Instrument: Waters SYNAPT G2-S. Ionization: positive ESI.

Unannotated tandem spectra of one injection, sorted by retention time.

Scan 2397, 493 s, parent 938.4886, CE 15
936.9163   100
936.2446   77
936.1978   82
935.1756   88
935.0587   67
930.4814   87
928.4558   89
926.0582   70
915.3151   70
909.3704   78
904.8165   78
901.4032   74
892.3087   100
885.5956   96
884.6903   66
884.2524   87
856.2305   64
827.4719   95
785.8156   77
776.8976   77
761.1444   73
750.7419   64
738.9040   65
243.0094   67
136.0753   64
129.1031   72
120.0800   81
86.0967   81

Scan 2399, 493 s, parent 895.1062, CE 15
886.8352   67
873.7259   72
865.2050   100
860.6011   73
854.7525   58
849.1815   71
847.8657   66
846.9472   73
843.0429   71
835.4612   65
827.3944   72
818.3413   75
817.0037   49
814.0207   48
783.7827   50
773.9410   64
750.8763   63
178.2266   75
155.9676   61
152.0514   47
136.8310   72
136.0752   70
129.1024   67
129.0650   60
85.1209   48
75.1104   46
74.0009   46
63.0175   63

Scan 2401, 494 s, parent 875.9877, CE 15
872.6022   56
869.9745   56
867.3074   54
866.2009   47
862.0536   45
861.8619   51
859.9471   94
855.3514   53
853.9138   48
843.2303   94
842.7336   77
837.7068   68
832.5983   48
823.9886   51
808.6700   47
803.0286   51
798.9160   66
790.4061   63
785.8706   74
782.1772   70
772.6654   62
770.3972   74
183.1485   44
129.1016   71
120.0805   100
110.0711   44
86.0965   64
84.0804   52

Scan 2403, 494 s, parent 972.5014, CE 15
972.4965   52
970.8161   78
970.4008   38
967.7441   52
966.3653   59
966.1405   42
965.8250   73
965.1754   36
965.0650   41
958.0758   73
957.5589   55
954.9412   100
950.0626   45
939.3758   40
926.5220   35
914.1230   36
902.3220   38
884.6475   44
882.4933   45
881.3040   38
879.8632   49
877.3530   37
835.7202   35
830.3535   46
822.4254   43
780.8322   47
147.8094   71
120.0810   43

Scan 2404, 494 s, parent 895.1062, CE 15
895.0981   49
893.1565   51
892.9048   71
892.8654   54
886.1019   52
885.1247   71
884.7153   48
879.9714   100
875.0617   46
871.5842   46
865.5145   45
859.5096   72
858.2110   48
857.5620   72
852.7646   46
846.1285   57
843.3954   45
807.5017   50
807.3469   58
775.9398   45
753.6010   59
676.7510   75
136.0753   68
129.1029   66
120.0801   77
86.0962   68
84.0811   56
70.0649   45

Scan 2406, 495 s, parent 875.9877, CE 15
873.8907   44
865.1809   51
864.1888   87
862.6583   44
860.6968   40
859.2488   52
857.7328   49
853.4053   56
848.5203   78
847.2946   51
845.4128   50
843.7750   61
838.6329   50
838.3851   57
833.1508   63
824.3216   48
804.3846   42
801.2644   41
786.6464   59
771.0465   48
759.5107   48
724.6874   84
129.1024   71
120.0811   100
110.0710   40
86.0970   65
84.0803   72
70.0652   49

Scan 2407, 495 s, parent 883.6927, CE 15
881.3190   90
878.3544   53
876.9460   62
875.9479   52
874.1506   92
869.0515   49
866.6964   70
859.9598   49
858.3112   71
853.3286   61
849.9010   60
844.5040   50
828.4134   48
820.8370   52
817.7217   71
814.3471   57
804.2159   51
803.2858   78
802.2466   50
780.9706   76
731.4119   66
168.1988   92
136.0760   54
129.1026   100
120.0806   81
86.0961   52
84.0802   81
70.0651   51

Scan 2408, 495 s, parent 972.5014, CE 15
972.5091   73
970.1288   65
969.9353   67
967.2508   64
964.1907   53
961.9135   47
958.4327   100
958.2942   44
954.0113   49
953.6229   50
950.7241   74
940.9496   86
939.0028   45
936.2908   88
924.2375   48
922.7665   45
921.4417   47
915.8922   96
906.3311   46
857.9167   63
849.5830   44
848.6451   67
836.3090   93
804.0697   53
791.4442   77
782.8346   46
759.3601   47
726.2072   54

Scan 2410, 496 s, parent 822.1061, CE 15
819.4107   60
818.4664   47
813.9145   82
809.9586   58
807.1453   64
791.4647   55
762.1433   61
759.5123   54
755.7747   46
699.0269   69
281.8376   65
212.9436   50
155.9450   46
147.8588   83
136.0751   48
129.1026   56
120.8385   100
120.0800   91
109.1106   50
98.9698   46
98.9175   57
79.9783   57
72.9835   45
67.9013   53
66.0443   61
64.9998   69
59.0370   49
51.0562   67

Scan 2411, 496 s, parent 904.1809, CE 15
901.5676   33
899.9449   47
898.7854   66
894.5650   69
894.2007   39
890.6017   100
887.6833   34
883.9768   60
858.7080   41
853.3774   40
843.4888   69
843.3745   43
833.2173   51
829.4703   39
823.5389   34
817.4998   33
816.6518   48
810.6223   77
794.4960   35
793.1849   43
768.0453   37
755.3781   36
737.8149   48
692.5081   40
159.0914   33
129.1023   45
120.0813   38
70.0655   40

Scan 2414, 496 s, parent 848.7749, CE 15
847.1791   88
845.8663   42
844.4355   40
842.8835   46
840.2269   50
838.4858   53
837.1449   58
832.4586   44
829.9116   63
822.8118   48
821.6578   46
818.5706   50
808.4502   66
808.0451   66
801.8479   52
797.1600   70
790.1339   41
727.6479   71
672.7823   54
362.0114   47
226.9961   60
159.0917   47
136.0759   44
129.1023   66
120.0805   100
86.0961   92
84.0805   63
70.0655   85

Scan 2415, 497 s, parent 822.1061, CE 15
820.1556   45
818.6022   50
818.2049   34
810.8085   51
809.8500   36
809.4064   56
807.5563   33
792.2131   46
790.5079   51
789.0579   40
787.5933   35
779.5619   47
749.0003   56
748.8223   41
725.9242   44
722.2665   38
722.1478   38
707.8219   37
696.1798   49
675.2564   47
487.3855   36
136.0751   56
129.1018   100
120.0797   75
110.0704   52
86.0960   60
84.0812   55
70.0647   51
